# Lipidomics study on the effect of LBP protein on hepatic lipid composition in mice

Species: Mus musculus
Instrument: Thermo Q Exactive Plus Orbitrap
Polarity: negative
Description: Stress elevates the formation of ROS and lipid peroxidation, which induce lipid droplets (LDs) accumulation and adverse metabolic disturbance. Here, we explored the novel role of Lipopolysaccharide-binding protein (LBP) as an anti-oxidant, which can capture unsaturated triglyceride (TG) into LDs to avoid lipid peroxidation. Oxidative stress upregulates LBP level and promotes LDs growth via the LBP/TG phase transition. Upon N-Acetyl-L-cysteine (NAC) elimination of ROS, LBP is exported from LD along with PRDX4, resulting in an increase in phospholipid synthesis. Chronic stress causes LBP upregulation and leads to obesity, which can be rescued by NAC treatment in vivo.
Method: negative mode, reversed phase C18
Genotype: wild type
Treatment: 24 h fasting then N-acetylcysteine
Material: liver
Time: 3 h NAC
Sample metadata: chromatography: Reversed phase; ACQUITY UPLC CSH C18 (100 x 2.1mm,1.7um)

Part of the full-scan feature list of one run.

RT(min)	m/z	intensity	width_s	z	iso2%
2.59	1126.374	6.1e4	12	-	-
2.59	440.889	6.0e4	10	-	-
2.59	347.259	5.8e4	11	-	-
2.59	396.161	5.6e4	6	-	-
2.59	502.202	5.4e4	11	-	-
2.61	611.374	5.2e5	8	1	10
2.61	549.314	4.7e5	11	-	-
2.61	551.310	1.7e5	10	1	-
2.61	487.367	1.5e5	10	-	-
2.61	310.931	8.1e4	15	-	-
2.61	412.111	7.3e4	7	-	-
2.61	316.948	7.1e4	15	-	-
2.61	352.171	6.3e4	8	-	-
2.61	475.343	6.0e4	11	-	-
2.61	671.328	5.1e4	7	-	-
2.63	422.140	8.0e5	11	1	-
2.63	627.330	2.8e5	11	1	-
2.63	375.148	1.9e5	11	1	-
2.63	514.386	1.3e5	8	2	-
2.63	598.355	7.6e4	12	-	-
2.63	478.203	5.8e4	8	-	-
2.63	479.210	5.6e4	8	-	-
2.66	654.360	6.4e5	8	1	15
2.66	488.314	1.8e5	14	-	-
2.66	393.137	1.7e5	11	-	-
2.66	242.176	6.0e4	27	-	-
2.66	396.116	5.5e4	6	-	-
2.66	530.324	5.4e4	23	-	-
2.68	513.337	7.2e5	12	1	-
2.68	497.396	6.2e5	10	1	-
2.68	277.217	4.6e5	12	1	-
2.68	406.145	4.0e5	11	1	-
2.68	638.365	2.1e5	7	1	-
2.68	772.325	1.9e5	14	-	-
2.68	399.254	1.7e5	10	-	-
2.68	464.150	1.5e5	11	-	-
2.68	365.231	1.3e5	12	1	-
2.68	420.197	9.7e4	8	-	-
2.68	609.359	8.4e4	15	-	-
2.68	345.205	6.9e4	5	-	-
